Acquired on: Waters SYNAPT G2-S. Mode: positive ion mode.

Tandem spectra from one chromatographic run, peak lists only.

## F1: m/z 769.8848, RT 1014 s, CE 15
strong (>30%): 207.8246 345.1920 505.2457 505.6568 528.1118 594.0057 619.6866 637.9752 661.0016 667.4737 673.1464 687.1372 695.5469 713.9598 742.6882
medium (5-30%): 397.0549 477.7060 523.5381 593.6924 610.6907 617.6965 754.5732

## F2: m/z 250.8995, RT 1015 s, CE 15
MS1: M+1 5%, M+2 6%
strong (>30%): 148.0615 150.9081 151.9212 167.9211 175.8576 191.8668

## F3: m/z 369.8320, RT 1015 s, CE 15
strong (>30%): 125.9654 140.0662 140.9446 178.9051 209.9035 211.0362 239.8733 240.7787 262.9100 264.8027 265.0011 265.8369 266.8423 276.8379 279.8389 287.8501 293.8252 300.8743 314.8504 320.8651 325.1823 329.8336

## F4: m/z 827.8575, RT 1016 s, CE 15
strong (>30%): 212.0299 468.0699 476.9758 533.6183 566.7332 632.3474 655.0009 713.6819
medium (5-30%): 321.3181 342.0669 472.9889 509.7466 515.6620 645.4986 663.6792 667.5679 693.6693 720.6053 727.9478 731.4684 767.9156 784.5654

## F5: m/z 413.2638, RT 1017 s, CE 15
strong (>30%): 186.8314 222.8453 234.8438 265.8101 266.8067 289.7673 320.8380 324.7668 327.8059 346.8251 355.8055 357.1393 413.2617
medium (5-30%): 119.8977 123.9085 204.8343 249.8599 270.9782 282.8098 283.8011 301.2974 356.7679

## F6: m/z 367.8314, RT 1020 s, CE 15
strong (>30%): 112.1153 140.9649 191.0400 209.8663 212.8505 218.8663 240.8503 244.7923 248.8347 249.8404 258.8297 260.9130 260.9633 263.8085 270.8213 287.8405 289.7910 290.8404 306.8581 307.8616 311.7971 311.8443

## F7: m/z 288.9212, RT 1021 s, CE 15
strong (>30%): 116.9335 128.8751 132.9069 144.8693 187.9654 206.8222 212.8633 232.8279 233.9069 246.8945 276.0820

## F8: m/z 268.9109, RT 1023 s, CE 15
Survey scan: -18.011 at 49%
strong (>30%): 148.0435 156.8904 171.8550 191.8564 199.8525 199.9697 209.8766 210.8845 219.8551 228.8864
medium (5-30%): 128.8929 132.9035 182.9873 192.8842 210.8495 213.8677 233.8584

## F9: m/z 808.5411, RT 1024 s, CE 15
strong (>30%): 349.1015 462.6887 528.6232 545.7267 554.3107 560.2351 580.6281 598.9117 616.2420 655.7452 671.2148 675.6557 678.8294 693.1915 724.5185 728.5347 732.5116 739.0745 744.2734 757.2869 757.9940 803.6279

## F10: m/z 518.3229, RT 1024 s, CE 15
strong (>30%): 104.1042 132.9904 142.1067 184.0723 226.0094 234.9315 248.8661 254.8385 255.7849 313.8109 361.8481 395.6846 400.6690 433.7029 442.7221 451.7809 456.9258 459.2505 460.2509 474.7779 484.2570 502.7365

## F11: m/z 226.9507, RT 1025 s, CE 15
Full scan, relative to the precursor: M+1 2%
strong (>30%): 150.1245 200.2093 208.9446 209.0477 213.1622

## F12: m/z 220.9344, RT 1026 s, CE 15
strong (>30%): 146.0025 157.4631

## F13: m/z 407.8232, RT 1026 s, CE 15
strong (>30%): 202.8200 217.1271 260.8102 261.7722 263.8663 264.7964 264.8069 267.8102 283.7943 298.8054 326.8020 356.7707 369.4119 388.1836
medium (5-30%): 190.8740 241.8132 245.8001 305.3057 346.4057 349.7542 363.8447 367.8358

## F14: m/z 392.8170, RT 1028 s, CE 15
strong (>30%): 112.8984 120.8817 128.0593 128.8965 141.0672 156.8910 156.8949 171.0251 173.0105 174.9012 180.0440 183.0626 193.0584 193.8680 229.8670 246.8303 258.1225 288.8181 304.9978 349.0290 349.7492 375.0327

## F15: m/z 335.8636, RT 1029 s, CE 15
strong (>30%): 111.0735 188.8401 191.8527 204.8379 205.8307 205.8406 206.9012 209.8764 232.8554 249.8322 255.8477
medium (5-30%): 149.0671 174.8837 180.9045 188.8325 190.8362 234.8403 235.8374 253.8787 256.8334 270.9279 312.9442

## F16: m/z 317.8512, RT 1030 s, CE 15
strong (>30%): 101.0618 136.0627 174.8783 180.0067 194.8337 199.2277 202.0421 202.8447 202.9991 213.8401 232.9252 237.2630 240.8847 258.8736 260.8836 300.8423
medium (5-30%): 184.0873 214.2558 220.8267 229.8814 232.8358 236.9113

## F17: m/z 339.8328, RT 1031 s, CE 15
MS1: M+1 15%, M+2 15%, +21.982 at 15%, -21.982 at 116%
strong (>30%): 136.9065 171.8364 189.8451 189.8669 205.8415 205.8629 217.8974 233.8391 250.8351 251.8492 256.7925 260.3243 261.3153 262.8058 266.8022 271.8513 276.8160 281.8622 304.7864 320.7636
medium (5-30%): 188.8405 209.2145

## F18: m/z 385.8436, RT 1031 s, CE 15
strong (>30%): 136.9283 157.9955 190.8528 200.8180 207.0500 223.9017 229.8599 232.8413 239.8715 249.8366 254.8385 255.8545 256.8319 279.8387 281.2305 299.1743 300.8424 300.8675 311.8415 317.8619 344.8169 350.7709

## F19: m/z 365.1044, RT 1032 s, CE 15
strong (>30%): 165.0019 171.8597 186.8672 187.9176 193.0797 195.0391 196.8932 208.8329 209.9029 250.8455 257.8618 260.8430 264.8006 277.8091 278.7904 283.0933 286.7939 288.8787 289.8479 321.9436 332.8115 344.8656

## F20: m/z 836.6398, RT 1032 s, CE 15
strong (>30%): 158.9695 253.0170 498.6967 501.6536 529.4656 546.2471 548.0488 614.6274 620.6173 638.6814 657.8219 674.6797 707.5642 714.3300 745.1504 748.0613 754.5699 755.4550 785.8633 791.5707 818.6022 822.5491

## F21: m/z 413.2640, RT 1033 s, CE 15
strong (>30%): 140.0699 154.0833 195.8885 204.8317 211.8467 234.8271 247.7858 256.8450 256.8558 265.7939 265.8112 273.8748 274.8681 295.7997 308.7865 326.2328 326.7995 349.8009 356.2699 356.8064 362.2806 369.7971

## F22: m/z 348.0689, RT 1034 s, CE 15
strong (>30%): 136.0620 204.8316 204.8374 266.8378
medium (5-30%): 112.9008 115.9071 174.8707 206.8321 222.8465 230.8650 234.8973 240.8575 248.8268 249.8364 258.8263 266.8246 267.0673 270.0169 284.8895 288.8540 311.8317 333.8477

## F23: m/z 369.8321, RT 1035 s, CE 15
strong (>30%): 132.9022 148.0636 172.8635 180.8986 185.8647 212.8536 215.0083 226.8407 229.8101 233.8629 256.8507 257.0174 259.7675 263.8282 266.7959 268.8241 271.9265 272.8444 284.0957 307.7682 310.8037 312.8012

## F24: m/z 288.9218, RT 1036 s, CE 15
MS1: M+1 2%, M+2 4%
strong (>30%): 107.0487 116.9326 136.0545 138.9136 149.0007 172.8592 184.8829 185.8826 186.8583 202.8920 204.8324 211.8697 211.9331 212.8734 229.8765 251.9968 253.8660 270.8955 277.1260

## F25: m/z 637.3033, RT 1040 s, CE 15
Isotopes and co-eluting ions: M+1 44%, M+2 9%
strong (>30%): 116.9930 168.9648 175.9803 277.0359 312.6997 330.9100 361.8106 402.7408 415.7410 451.7619 458.7394 460.5002 482.8263 492.6578 499.7756 526.6744 529.6718 563.6799 573.1003 573.3828 602.6525 603.6456

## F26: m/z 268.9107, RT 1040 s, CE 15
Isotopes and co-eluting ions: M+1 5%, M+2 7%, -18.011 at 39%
strong (>30%): 132.9005 171.8576 178.9267 195.8423 205.8633 207.8738 210.8761 216.2050

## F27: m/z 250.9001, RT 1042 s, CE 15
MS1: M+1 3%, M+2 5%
strong (>30%): 109.9924 144.8683 148.9079 149.9113 195.9222 207.8587

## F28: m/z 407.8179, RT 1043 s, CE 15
strong (>30%): 126.9166 140.0666 171.8578 204.8304 209.8720 215.0242 244.8210 249.8149 254.8523 264.7983 266.7960 273.7971 290.8001 298.8100 302.8218 307.7625 320.8184 332.7249 338.7139 348.8013 348.9929 352.8047

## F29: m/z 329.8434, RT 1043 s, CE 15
strong (>30%): 118.9196 134.0176 152.9045 195.8797 199.8309 206.8336 207.8457 208.8892 214.8572 218.8932 227.8429 232.8261 233.8603 236.2423 243.8467 248.8280 270.8444 271.8451 272.9956 273.7699 274.7943 290.8582

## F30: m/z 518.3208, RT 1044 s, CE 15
strong (>30%): 104.1080 125.0034 184.0723 216.8077 224.9984 260.7866 304.1102 313.2728 314.9381 337.1195 379.7391 384.7332 391.7460 397.9176 412.7053 418.7610 430.7741 439.7390 442.7138 459.2449 459.2527 483.7534

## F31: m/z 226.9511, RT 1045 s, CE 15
strong (>30%): 111.8993 149.5512 149.9048 191.7743 224.5296

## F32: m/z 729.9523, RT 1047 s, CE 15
strong (>30%): 349.0787 438.8241 440.7649 444.1673 507.7346 508.5206 509.6779 510.5627 529.6741 531.6203 540.6684 561.6164 579.7433 597.0063 599.0564 617.6099 630.5934 656.2711 673.6177 676.1783 676.5762 696.3542

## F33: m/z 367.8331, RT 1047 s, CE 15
strong (>30%): 193.1021 206.8181 206.8385 219.8485 248.8794 258.2601 278.3015 282.8850 289.8363 295.8176 309.8067 330.3389
medium (5-30%): 144.8663 145.8698 155.0012 214.8770 237.0830 245.1178 248.8323 275.8633 321.8763 342.8439

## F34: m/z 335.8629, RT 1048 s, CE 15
strong (>30%): 108.0447 154.9588 163.9409 173.8721 184.0397 185.8987 186.8369 187.8276 195.8875 201.8796 204.8366 210.8368 220.8379 224.9100 227.9817 233.8717 255.8512 255.8582 256.8552 260.8140 260.8921 302.8547

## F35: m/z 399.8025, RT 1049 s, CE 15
strong (>30%): 158.9297 205.8560 206.8981 240.8747 247.8069 248.7982 251.8361 254.8466 258.8699 277.8412 295.8477 319.7627 331.8449
medium (5-30%): 175.8573 186.9150 287.8840 295.3001 308.8568 311.8047 325.7932 379.3750 380.8024

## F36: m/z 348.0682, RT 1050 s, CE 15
strong (>30%): 136.0615 204.8324 266.8287 266.8345
medium (5-30%): 119.0359 130.8991 156.8903 162.9482 201.9372 204.8401 212.8764 213.8161 222.8436 232.8433 248.8253 248.8307 249.8315 250.8194 251.8260 251.8456 265.8290 288.8155

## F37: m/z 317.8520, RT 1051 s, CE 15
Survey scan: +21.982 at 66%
strong (>30%): 109.0749 131.8609 136.0622 156.8877 165.0037 172.8621 173.8711 176.0330 178.0269 187.9247 190.0837 199.8512 200.8381 206.8164 211.8549 218.9745 230.8484 250.9214 255.8407 258.8477 258.8684 286.7911

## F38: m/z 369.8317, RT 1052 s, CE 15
strong (>30%): 132.1663 156.9286 171.0536 183.8570 204.2504 204.8305 206.9044 214.8576 219.8553 224.9165 226.9035 227.8860 250.9782 266.7881 275.3033 281.8313 288.7821 302.0947 303.0299 304.8051 307.8462 342.8850

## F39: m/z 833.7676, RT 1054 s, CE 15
strong (>30%): 123.0463 220.9387 288.9267 334.0361 510.9575 525.2844 543.7827 550.4859 562.2643 581.0471 598.1794 613.9438 632.2748 651.4508 679.9946 730.0636 735.5550 736.3978 747.2246 771.5191 787.7511 817.5706

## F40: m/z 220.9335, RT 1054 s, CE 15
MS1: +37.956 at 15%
strong (>30%): 118.4097
medium (5-30%): 177.2941

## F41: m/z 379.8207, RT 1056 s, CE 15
strong (>30%): 120.0589 176.0344 181.0544 195.8814 196.0751 198.7983 203.9838 213.9853 228.7944 240.8082 244.8141 245.8308 251.0965 259.0824 263.0988 264.8041 276.8050 293.8319 298.8478 333.0531 362.8202 363.8121

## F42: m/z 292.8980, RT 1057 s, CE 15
strong (>30%): 131.8783 137.9757 139.8882 144.8685 159.9948 172.8592 180.8971 181.8641 189.8426 190.0896 201.8747 206.8446 206.9033 209.8779 212.8684 216.0766 216.8934 218.8852 220.8498 220.8899 227.8795 234.8369

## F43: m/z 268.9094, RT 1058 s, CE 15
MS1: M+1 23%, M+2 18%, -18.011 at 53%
strong (>30%): 128.0965 136.9104 171.8606 172.8615 187.8579 211.8788 229.8864 241.1044
medium (5-30%): 140.9601 169.8624 184.0842 198.9224 199.1394 204.9079 212.8711 239.0636

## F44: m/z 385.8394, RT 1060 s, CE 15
strong (>30%): 181.8263 192.9479 199.7938 204.8290 228.8406 240.9252 248.8280 252.8537 254.8907 268.7987 273.7953 276.8316 278.8371 279.8392 279.8451 286.7895 295.1979 301.8333 302.7917 321.7781 327.8082 329.0679

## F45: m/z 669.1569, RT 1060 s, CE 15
strong (>30%): 262.9278 270.1990 308.0918 330.8105 375.7904 397.7257 398.8904 418.7075 422.7597 460.5202 498.8099 504.2645 537.6436 538.7255 554.7145 566.6348 568.1406 571.2471 573.7074 584.5944 592.7291 604.6758

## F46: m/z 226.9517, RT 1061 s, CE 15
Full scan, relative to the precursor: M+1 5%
strong (>30%): 119.9510 150.9162 155.6990 166.9381

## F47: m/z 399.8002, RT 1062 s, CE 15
strong (>30%): 139.0335 181.9485 217.8762 245.0638 250.7828 250.8141 254.8415 258.8869 266.9007 267.8464 286.7688 287.8877 292.7983 305.0107 307.7661 313.8188 317.8092 332.8181 335.7941 338.0045 339.8270 361.7920

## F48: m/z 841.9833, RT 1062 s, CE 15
strong (>30%): 211.1543 426.7914 448.1928 498.2962 567.0264 576.5903 583.6281 704.7069 707.1339 716.8206 727.1284 730.6312 740.6057 765.7992 775.7199 777.6091 781.6158 796.6714 799.5176 807.0627 807.5716 832.1203

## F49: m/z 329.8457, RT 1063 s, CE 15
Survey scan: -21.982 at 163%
strong (>30%): 132.9032 132.9064 134.9026 199.8325 200.8817 211.8444 249.8284 249.8391 270.1762 288.8490 290.8493 301.8408
medium (5-30%): 116.9290 120.9613 144.9317 219.8473 232.8217 247.8311 252.8338 268.8676 287.8085 288.8407

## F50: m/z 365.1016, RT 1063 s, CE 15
strong (>30%): 144.8633 146.0639 152.9068 203.8068 239.0592 248.8277 257.8546 259.8062 260.8817 270.9200 270.9719 273.8141 274.8457 277.8058 279.8709 282.8747 286.7892 288.8265 289.8410 290.8481 304.8004 344.7666

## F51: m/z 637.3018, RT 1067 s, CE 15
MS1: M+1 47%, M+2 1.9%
strong (>30%): 121.0825 291.1710 326.7956 349.6641 376.7910 423.6680 456.7837 456.8048 457.7775 467.7628 478.7365 490.7588 511.6198 524.7191 553.6656 569.8766 575.6982 581.2418 582.7142 591.6172 593.6931 619.7622

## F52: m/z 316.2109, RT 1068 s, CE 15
strong (>30%): 124.9896 134.9426 136.0601 144.9290 146.9302 170.9090 172.8333 173.8382 187.8865 190.9040 192.8308 197.8376 205.8454 208.8201 220.9180 224.8862 226.8675 228.8486 232.8233 233.8632 242.0350 247.9370

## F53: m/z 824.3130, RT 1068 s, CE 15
strong (>30%): 167.0843 359.7395 379.0146 407.9195 543.7115 550.7047 551.0411 592.6635 626.1653 632.6830 657.8428 668.2109 675.2927 675.7404 699.5005 700.7393 710.6079 745.5583 763.5477 771.5188 779.1748 781.3748

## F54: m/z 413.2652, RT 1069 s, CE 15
strong (>30%): 154.0588 194.8743 217.8674 229.8401 233.8908 239.0845 260.7672 262.8607 263.0642 269.8244 273.8524 281.8097 289.7912 301.8123 306.8609 338.1249 339.8292 345.8199 352.7589 355.8090 379.7834 413.2618

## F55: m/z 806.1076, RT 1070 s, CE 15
strong (>30%): 158.9639 172.0573 185.0748 205.1006 255.2676 295.2753 348.1948 387.7281 467.7130 478.1316 517.6838 526.6457 533.9175 602.7849 607.2879 612.6005 655.5325 692.4257 736.8948 759.7017 769.5595 772.5391

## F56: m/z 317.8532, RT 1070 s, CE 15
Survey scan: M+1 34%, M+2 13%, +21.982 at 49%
strong (>30%): 132.0444 138.1036 174.8988 178.8949 186.8806 196.8716 198.9285 214.8638 216.8784 223.8503 228.2576 232.8270 252.8482 256.8863 257.9290 258.8523 262.8355 262.8475 269.9823 274.1944 278.8631 282.8812

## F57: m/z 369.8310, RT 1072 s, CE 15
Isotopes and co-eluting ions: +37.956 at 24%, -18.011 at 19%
strong (>30%): 196.8940 228.8236 235.7997 238.9243 241.8517 246.8703 248.8210 248.8313 250.1016 254.8699 264.8458 266.7874 269.8083 278.8300 283.8192 284.8875 294.8262 309.7942 314.8023 329.8015 330.8343 350.8034

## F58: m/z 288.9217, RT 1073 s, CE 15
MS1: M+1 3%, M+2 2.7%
strong (>30%): 130.8728 132.9029 140.9148 194.8682 206.8999 211.8694 231.8571 250.8308 272.8917
medium (5-30%): 120.0921 122.9906 144.8694 172.8622 182.8881 185.0383 188.8412 209.9847 211.8600 217.8653 229.8747 246.9148 286.3420

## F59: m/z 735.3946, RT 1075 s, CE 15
strong (>30%): 110.0737 233.1428 245.1306 316.1728 378.8470 464.7872 485.0797 492.7297 503.5805 528.5958 551.7385 554.7285 554.7515 555.6019 559.8508 599.6768 612.6835 637.4666 672.6163 673.5836 689.0153 703.3907

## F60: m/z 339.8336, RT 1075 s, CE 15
strong (>30%): 156.0155 180.0213 192.8355 192.9749 210.9003 238.8290 253.1012 253.7684 261.7977 265.8336 267.8477 282.8002 282.8087 322.8713
medium (5-30%): 115.9473 155.0127 171.8577 203.8849 251.8438 277.7311 312.8158 326.1243
